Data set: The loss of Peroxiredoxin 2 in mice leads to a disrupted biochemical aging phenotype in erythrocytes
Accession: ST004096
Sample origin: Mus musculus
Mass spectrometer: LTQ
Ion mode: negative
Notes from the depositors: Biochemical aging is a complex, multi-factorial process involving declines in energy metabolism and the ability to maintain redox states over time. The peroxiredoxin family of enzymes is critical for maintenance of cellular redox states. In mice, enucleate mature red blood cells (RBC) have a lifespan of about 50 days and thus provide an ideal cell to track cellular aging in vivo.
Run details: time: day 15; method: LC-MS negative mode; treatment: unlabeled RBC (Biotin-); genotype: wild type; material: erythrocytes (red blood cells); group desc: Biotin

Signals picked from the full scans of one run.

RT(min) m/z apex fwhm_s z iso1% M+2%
6.08 345.3 2.1e5 38 - - -
6.08 806.4 3.9e4 5 1 51 -
6.08 844.1 1.9e4 15 - - -
6.08 595.9 1.7e4 3 1 43 -
6.09 858.0 3.3e4 10 1 64 -
6.09 396.7 1.9e4 2 1 36 -
6.09 161.1 1.9e4 48 - - -
6.09 517.5 1.6e4 36 - - -
6.09 353.2 1.4e4 3 - - -
6.10 184.1 3.6e4 58 - - -
6.10 166.1 2.0e4 55 - - -
6.10 185.2 3.4e4 52 - - -
6.10 560.6 1.4e4 35 - - -
6.12 173.0 7.3e4 34 - - -
6.12 884.9 1.9e4 6 - - -
6.12 791.5 1.5e4 18 - - -
6.13 106.2 2.8e4 9 - - -
6.15 884.1 2.3e4 14 - - -
6.15 762.5 1.8e4 6 1 49 -
6.15 648.6 4.4e4 34 - - -
6.15 179.1 1.9e4 68 - - -
6.15 886.0 1.4e4 3 - - -
6.16 165.1 4.8e4 52 - - -
6.16 790.5 2.2e4 35 - - -
6.16 870.2 1.3e4 15 - - -
6.17 186.1 4.5e4 58 - - -
6.18 874.6 4.4e4 39 - - -
6.18 804.9 1.4e4 11 - - -
6.19 465.3 1.5e5 2 1 30 12
6.19 526.9 3.5e4 2 1 40 17
6.19 330.7 1.5e4 8 - - -
6.20 782.4 1.0e5 4 1 48 15
6.23 861.6 2.1e4 5 - - -
6.26 409.4 1.1e5 3 1 30 6
6.26 832.5 1.0e5 6 1 60 28
6.26 764.5 2.9e4 6 - - -
6.27 854.3 6.7e4 3 1 56 20
6.27 820.2 1.6e4 7 - - -
6.30 145.0 1.5e5 8 1 9 -
6.30 159.1 4.1e4 34 - - -
6.30 228.9 2.8e4 9 - - -
6.30 243.0 1.4e4 8 - - -
6.33 190.3 1.4e5 3 1 11 -
6.33 189.3 2.7e4 3 - - -
6.36 213.2 6.6e5 9 1 14 2
6.36 104.2 2.4e4 2 - - -
6.46 254.4 2.7e5 11 - - -
6.46 253.4 7.8e4 11 - - -
6.46 158.3 4.5e4 2 - - -
6.46 163.2 2.6e4 53 - - -
6.46 252.5 2.3e4 12 - - -
6.46 227.2 2.2e4 13 - - -
6.46 103.2 2.0e4 29 - - -
6.46 102.2 1.5e4 38 - - -
6.47 133.2 1.4e5 10 - - -
6.48 121.1 5.8e4 14 - - -
6.48 151.1 2.8e4 8 - - -
6.49 134.2 1.6e4 12 - - -
6.54 122.4 3.4e4 9 - - -
6.54 99.2 1.9e4 14 - - -
